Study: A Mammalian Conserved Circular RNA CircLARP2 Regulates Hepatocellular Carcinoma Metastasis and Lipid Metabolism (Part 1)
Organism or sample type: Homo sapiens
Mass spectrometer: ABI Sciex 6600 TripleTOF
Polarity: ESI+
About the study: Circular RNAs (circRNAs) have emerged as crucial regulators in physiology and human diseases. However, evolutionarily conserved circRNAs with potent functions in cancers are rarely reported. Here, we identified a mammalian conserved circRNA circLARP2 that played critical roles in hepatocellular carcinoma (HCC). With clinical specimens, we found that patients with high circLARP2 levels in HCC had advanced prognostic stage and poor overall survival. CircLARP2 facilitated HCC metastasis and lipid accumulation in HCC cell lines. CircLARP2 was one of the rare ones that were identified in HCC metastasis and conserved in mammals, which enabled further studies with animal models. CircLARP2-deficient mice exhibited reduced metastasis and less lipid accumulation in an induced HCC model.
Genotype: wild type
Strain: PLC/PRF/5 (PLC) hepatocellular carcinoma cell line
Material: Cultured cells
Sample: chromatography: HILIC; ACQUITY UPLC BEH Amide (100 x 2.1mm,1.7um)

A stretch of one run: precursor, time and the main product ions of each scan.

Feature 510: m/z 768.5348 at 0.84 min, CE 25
102.092  28
176.065  27
210.052  11
216.923  13
226.952  8
232.897  20
234.891  17
242.926  8
360.840  8
385.271  17
467.348  13
495.442  10
585.375  8
768.538  100

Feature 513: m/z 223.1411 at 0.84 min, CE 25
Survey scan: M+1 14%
96.922  5
136.076  1
165.054  1
182.081  1
223.141  100

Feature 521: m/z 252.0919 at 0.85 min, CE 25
194.022  2
207.095  8
211.052  1
235.079  3
237.069  21
252.092  100

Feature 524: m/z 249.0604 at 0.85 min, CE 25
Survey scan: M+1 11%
112.896  2
117.988  1
249.060  100

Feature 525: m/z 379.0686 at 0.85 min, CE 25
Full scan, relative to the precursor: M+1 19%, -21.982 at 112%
106.951  47
158.964  3
174.938  25
175.034  11
176.040  6
176.065  8
204.006  100
226.045  18
238.027  59
242.925  11
243.026  3
264.006  6
317.069  5
379.069  68

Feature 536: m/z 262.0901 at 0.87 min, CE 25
88.076  4
194.022  9
200.200  100
218.064  12
244.227  9
262.092  9

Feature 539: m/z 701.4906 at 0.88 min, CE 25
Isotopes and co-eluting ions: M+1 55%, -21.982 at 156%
164.029  2
176.065  5
192.040  5
208.013  2
210.050  4
226.024  6
226.046  2
249.060  4
312.041  2
356.068  2
362.009  2
384.003  2
451.992  3
701.495  100

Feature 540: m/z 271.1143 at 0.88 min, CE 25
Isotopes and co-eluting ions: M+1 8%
135.003  62
271.114  100

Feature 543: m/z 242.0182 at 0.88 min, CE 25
90.977  3
106.951  85
110.071  4
112.037  4
153.052  5
174.013  31
174.938  10
179.143  3
208.141  6
214.142  10
224.087  5
224.167  4
225.168  3
242.020  100

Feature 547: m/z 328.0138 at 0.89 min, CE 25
89.060  3
150.055  2
175.034  4
176.065  11
192.016  4
192.039  100
268.995  3

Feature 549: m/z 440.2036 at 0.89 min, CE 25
120.081  7
150.976  2
168.949  2
176.065  13
178.023  3
184.073  100
192.039  5
399.027  3
440.203  8

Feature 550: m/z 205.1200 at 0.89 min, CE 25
85.029  6
86.032  5
144.080  3
146.060  22
159.091  4
188.070  100

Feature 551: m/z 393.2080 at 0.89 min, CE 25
86.098  3
91.029  3
189.989  3
206.041  12
210.019  4
210.051  8
242.021  6
242.127  11
257.993  22
265.037  9
279.978  3
290.062  15
319.259  3
393.213  100

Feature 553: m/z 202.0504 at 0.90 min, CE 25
142.065  3
144.044  3
160.075  100
170.060  6

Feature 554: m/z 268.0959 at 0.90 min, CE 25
136.061  100
174.055  17
253.169  12

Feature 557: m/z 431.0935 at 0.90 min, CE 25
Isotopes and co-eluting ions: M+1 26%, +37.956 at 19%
158.964  2
180.057  1
181.064  13
210.050  2
226.951  3
256.088  1
257.096  5
273.090  10
274.098  58
431.094  100

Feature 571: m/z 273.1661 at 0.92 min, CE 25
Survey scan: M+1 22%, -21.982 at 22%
273.090  100
273.166  91
273.191  3
273.259  5

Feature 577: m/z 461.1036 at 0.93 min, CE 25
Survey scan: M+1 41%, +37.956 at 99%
112.896  2
114.893  2
169.120  4
185.115  4
189.016  2
272.083  39
273.090  26
287.106  3
289.085  2
303.100  5
304.109  40
317.135  10
333.130  9
461.104  100

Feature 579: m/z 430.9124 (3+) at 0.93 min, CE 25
181.064  15
216.122  6
217.126  6
226.951  6
257.096  5
273.090  11
274.098  100

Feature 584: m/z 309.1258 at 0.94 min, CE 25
100.039  3
117.091  5
128.053  19
136.075  9
146.063  4
148.112  3
174.058  83
177.102  11
193.080  2
206.118  3
207.095  44
263.121  19
291.196  3
309.124  100

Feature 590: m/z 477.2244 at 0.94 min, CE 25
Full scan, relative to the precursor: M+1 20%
89.060  1
102.128  18
112.896  1
114.893  1
122.924  1
150.978  1
216.139  1
257.993  1
259.874  1
288.077  1
320.104  2
477.223  100

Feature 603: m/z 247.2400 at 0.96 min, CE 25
106.087  34
229.235  100

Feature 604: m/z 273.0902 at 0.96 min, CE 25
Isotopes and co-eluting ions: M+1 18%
273.090  100
273.260  2

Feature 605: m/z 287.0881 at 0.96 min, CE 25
82.945  3
86.097  3
135.003  4
150.977  100
189.111  3
203.127  3
227.184  13
242.212  3
243.194  6
245.074  6
245.173  7
252.203  15
270.212  9
287.088  5

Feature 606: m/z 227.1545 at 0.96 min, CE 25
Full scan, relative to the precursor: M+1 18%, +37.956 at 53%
90.977  4
184.099  100
185.107  9
210.185  2
212.126  15

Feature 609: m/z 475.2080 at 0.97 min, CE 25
112.896  4
122.924  1
135.003  3
135.977  2
150.976  1
195.977  1
197.974  1
217.227  1
249.061  1
270.976  2
333.108  1
349.104  1
403.147  1
475.207  100

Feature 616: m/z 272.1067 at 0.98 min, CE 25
106.086  1
109.101  1
132.102  1
135.977  2
146.117  1
176.152  1
212.165  1
214.005  1
237.185  1
254.207  1
254.249  2
272.106  100

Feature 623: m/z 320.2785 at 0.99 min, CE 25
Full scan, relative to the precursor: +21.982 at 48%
88.112  1
91.054  1
105.034  1
106.951  1
122.924  9
135.002  1
180.003  1
201.102  1
202.105  2
228.232  22
252.881  1
302.267  1
303.231  1
320.279  100

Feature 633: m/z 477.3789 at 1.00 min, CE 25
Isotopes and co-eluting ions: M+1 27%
102.128  100

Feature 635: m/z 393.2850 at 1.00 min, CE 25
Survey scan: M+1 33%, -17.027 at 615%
376.258  100

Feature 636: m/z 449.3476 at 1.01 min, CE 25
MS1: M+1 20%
95.086  4
171.841  3
301.815  6
376.259  92
449.345  100

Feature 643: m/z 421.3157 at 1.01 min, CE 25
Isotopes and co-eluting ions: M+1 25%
376.258  100
394.270  2
421.317  5

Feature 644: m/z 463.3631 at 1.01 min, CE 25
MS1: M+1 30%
88.112  100

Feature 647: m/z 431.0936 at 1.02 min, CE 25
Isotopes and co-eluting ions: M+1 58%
90.977  2
91.054  4
96.922  2
133.065  2
158.964  2
180.056  1
181.064  14
216.123  2
217.126  1
226.951  3
257.095  5
273.090  11
274.098  60
431.094  100

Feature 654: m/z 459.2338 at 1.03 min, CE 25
112.895  8
119.085  16
120.002  6
135.002  11
169.119  27
183.098  16
185.116  7
189.015  32
315.119  8
317.135  100
331.115  50
333.130  29
387.179  22
403.203  12

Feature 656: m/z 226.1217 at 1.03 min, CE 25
166.065  5
167.068  7
183.091  10
184.095  27
211.122  100

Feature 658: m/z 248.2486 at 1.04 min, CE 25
105.034  1
112.896  4
180.003  1
180.892  1
221.965  1
230.238  1
231.084  1
248.248  100

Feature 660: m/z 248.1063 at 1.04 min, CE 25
105.034  1
112.896  3
180.003  1
221.965  1
230.238  2
231.085  1
248.106  100

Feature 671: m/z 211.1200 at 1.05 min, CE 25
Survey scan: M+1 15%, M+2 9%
118.065  1
119.073  1
169.088  1
184.112  1
194.096  1
211.122  100

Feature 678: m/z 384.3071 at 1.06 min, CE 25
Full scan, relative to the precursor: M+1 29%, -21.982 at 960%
384.307  100

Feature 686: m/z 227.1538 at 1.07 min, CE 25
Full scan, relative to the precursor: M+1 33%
90.977  3
184.099  100
185.109  9
212.126  8

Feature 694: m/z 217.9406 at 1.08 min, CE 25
80.948  27
82.945  37
85.029  50
88.076  45
106.086  58
153.936  45
155.070  27
156.074  68
159.065  59
174.084  69
183.102  29
200.201  100
201.111  52

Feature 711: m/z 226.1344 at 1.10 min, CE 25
166.065  16
167.068  24
183.091  30
184.095  100
211.123  40

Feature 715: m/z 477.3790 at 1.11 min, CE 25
102.128  100

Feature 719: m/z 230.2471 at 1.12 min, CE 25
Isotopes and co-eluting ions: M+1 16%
212.237  2
230.247  100

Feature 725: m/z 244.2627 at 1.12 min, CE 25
226.216  2
244.263  100

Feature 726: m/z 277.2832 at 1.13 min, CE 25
149.023  4
179.143  1
259.205  1
259.272  1
277.282  100

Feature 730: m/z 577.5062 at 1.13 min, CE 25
95.086  1
577.508  100

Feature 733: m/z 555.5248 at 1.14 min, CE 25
256.263  12
281.263  4
282.259  100
555.526  87

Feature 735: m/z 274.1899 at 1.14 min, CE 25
88.076  45
106.087  50
256.263  100

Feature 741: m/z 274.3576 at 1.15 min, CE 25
88.076  44
106.086  68
256.263  100

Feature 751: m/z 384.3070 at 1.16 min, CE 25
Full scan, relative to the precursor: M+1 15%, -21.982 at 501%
384.307  100

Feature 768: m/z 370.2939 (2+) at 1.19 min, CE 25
85.029  27
90.977  1
95.086  1
109.101  1
121.101  1
135.116  1
144.102  1
157.049  1
191.179  2
209.190  3
311.221  9
370.294  100

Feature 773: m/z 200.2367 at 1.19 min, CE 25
85.102  1
200.237  100

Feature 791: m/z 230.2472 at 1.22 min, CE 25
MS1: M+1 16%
212.237  2
230.247  100

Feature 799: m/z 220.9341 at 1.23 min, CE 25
90.977  100
95.086  3
161.096  2
161.132  3
165.054  6
179.106  4
203.105  3
203.180  2

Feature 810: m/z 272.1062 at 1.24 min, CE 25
254.247  100
272.107  10

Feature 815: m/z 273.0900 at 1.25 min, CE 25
90.977  3
255.250  100
273.089  73

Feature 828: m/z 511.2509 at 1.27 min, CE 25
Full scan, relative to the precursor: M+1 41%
80.948  2
90.977  2
184.073  1
201.060  3
213.827  2
225.137  5
226.056  2
226.146  3
317.097  5
319.114  2
359.144  18
419.222  11
450.185  2
511.252  100

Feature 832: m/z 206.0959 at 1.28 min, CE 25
80.948  1
146.981  2
164.918  2
165.978  1
188.107  1
189.073  1
206.096  100

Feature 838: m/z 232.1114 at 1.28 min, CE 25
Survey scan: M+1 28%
96.922  1
173.080  1
190.126  2
232.111  100

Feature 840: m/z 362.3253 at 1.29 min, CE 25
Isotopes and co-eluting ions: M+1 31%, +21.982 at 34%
90.977  2
96.922  2
158.964  2
164.029  2
164.920  2
226.044  1
226.949  1
247.981  1
256.263  5
294.878  2
300.289  11
327.252  1
344.316  1
362.326  100

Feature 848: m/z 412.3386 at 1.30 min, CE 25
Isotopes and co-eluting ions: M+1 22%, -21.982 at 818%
371.163  1
412.339  100

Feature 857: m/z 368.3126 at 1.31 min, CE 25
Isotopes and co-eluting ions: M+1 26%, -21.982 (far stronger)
368.312  100

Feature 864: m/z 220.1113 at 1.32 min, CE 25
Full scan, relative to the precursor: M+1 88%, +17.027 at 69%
90.977  91
116.053  10
136.042  7
172.115  16
185.080  2
202.122  2
220.112  100

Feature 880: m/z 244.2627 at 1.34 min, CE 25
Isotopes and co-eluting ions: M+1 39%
107.967  1
184.132  1
226.179  1
226.216  1
226.252  2
244.263  100

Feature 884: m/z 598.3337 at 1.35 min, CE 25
86.097  4
184.073  100
222.089  11
268.094  6
282.110  6
327.107  3
340.115  6
359.098  2
440.203  3

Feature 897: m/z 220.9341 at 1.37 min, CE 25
81.070  3
90.977  100
95.086  3
109.101  2
161.132  3

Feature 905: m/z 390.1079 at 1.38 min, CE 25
284.294  37
328.320  100
390.108  73

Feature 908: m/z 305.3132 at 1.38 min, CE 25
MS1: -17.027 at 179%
90.977  1
106.951  1
107.967  1
176.065  1
257.267  1
287.305  1
305.315  100

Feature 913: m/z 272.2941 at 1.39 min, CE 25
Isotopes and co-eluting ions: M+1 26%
90.977  1
91.055  1
254.247  11
272.294  100

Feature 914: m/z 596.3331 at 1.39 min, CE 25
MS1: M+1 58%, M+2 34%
86.097  3
184.073  100
596.334  3

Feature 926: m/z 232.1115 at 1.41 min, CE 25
96.922  1
173.081  2
190.126  1
215.127  1
232.111  100

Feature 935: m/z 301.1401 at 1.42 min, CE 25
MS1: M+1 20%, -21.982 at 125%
245.078  1
301.140  100

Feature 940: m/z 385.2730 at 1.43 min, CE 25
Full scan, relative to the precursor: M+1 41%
79.055  22
81.070  21
91.055  26
93.070  28
95.086  20
105.070  19
107.086  13
117.070  12
119.086  17
121.101  10
131.085  16
133.101  13
145.101  10
385.271  100

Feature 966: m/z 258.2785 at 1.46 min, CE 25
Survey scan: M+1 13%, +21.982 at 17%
240.268  2
258.278  100

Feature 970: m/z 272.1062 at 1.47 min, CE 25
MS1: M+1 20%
85.102  1
90.977  1
254.247  3
272.106  100

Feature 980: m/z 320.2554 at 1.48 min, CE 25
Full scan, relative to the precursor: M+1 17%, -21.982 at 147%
272.286  1
320.255  100

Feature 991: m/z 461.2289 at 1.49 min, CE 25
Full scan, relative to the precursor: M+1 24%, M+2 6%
214.229  6
301.813  3
324.893  5
376.035  2
439.117  2
461.228  100

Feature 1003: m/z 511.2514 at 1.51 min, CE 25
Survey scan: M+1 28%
150.091  2
184.073  3
201.060  3
225.138  6
226.146  3
317.098  5
318.105  2
319.113  2
339.289  1
344.120  1
359.144  22
419.223  4
451.196  2
511.252  100

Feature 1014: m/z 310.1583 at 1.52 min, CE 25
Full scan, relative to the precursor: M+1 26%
310.158  100
310.309  1

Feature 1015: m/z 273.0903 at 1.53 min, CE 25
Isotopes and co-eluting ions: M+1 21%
90.977  1
273.089  100

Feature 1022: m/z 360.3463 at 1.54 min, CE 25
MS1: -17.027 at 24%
88.022  6
90.977  1
91.054  2
116.053  43
117.057  4
118.049  3
150.112  1
229.972  5
230.975  3
231.970  16
254.986  2
285.032  2
298.310  8
360.346  100

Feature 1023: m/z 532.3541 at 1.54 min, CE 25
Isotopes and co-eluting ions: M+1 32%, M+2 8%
86.097  4
104.107  25
146.982  3
184.073  13
319.107  5
375.171  100
431.234  83
473.207  9
487.296  52
532.353  48

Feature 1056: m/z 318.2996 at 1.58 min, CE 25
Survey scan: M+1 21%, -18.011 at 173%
88.075  1
122.081  2
256.263  6
263.047  2
270.279  5
282.279  1
300.289  3
318.297  100

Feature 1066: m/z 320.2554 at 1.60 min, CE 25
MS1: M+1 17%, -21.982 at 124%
264.050  1
320.255  100

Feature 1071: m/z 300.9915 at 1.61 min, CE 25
164.920  1
165.978  4
283.282  62
300.991  100

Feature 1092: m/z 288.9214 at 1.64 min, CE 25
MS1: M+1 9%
90.977  100
220.934  56

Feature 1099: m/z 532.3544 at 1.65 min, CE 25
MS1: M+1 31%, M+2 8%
86.097  2
90.977  3
104.107  22
146.981  3
184.073  30
319.109  8
375.171  100
431.234  84
473.251  2
487.296  57
514.327  3
532.353  79

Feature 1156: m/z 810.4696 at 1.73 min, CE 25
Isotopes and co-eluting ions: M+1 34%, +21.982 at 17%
86.097  3
104.107  2
184.073  100
810.468  22

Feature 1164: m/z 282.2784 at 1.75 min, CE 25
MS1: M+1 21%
81.070  1
83.086  1
93.070  1
95.086  2
97.101  1
107.085  1
109.101  1
121.101  1
135.116  1
214.074  1
252.268  8
264.268  6
265.251  1
282.278  100
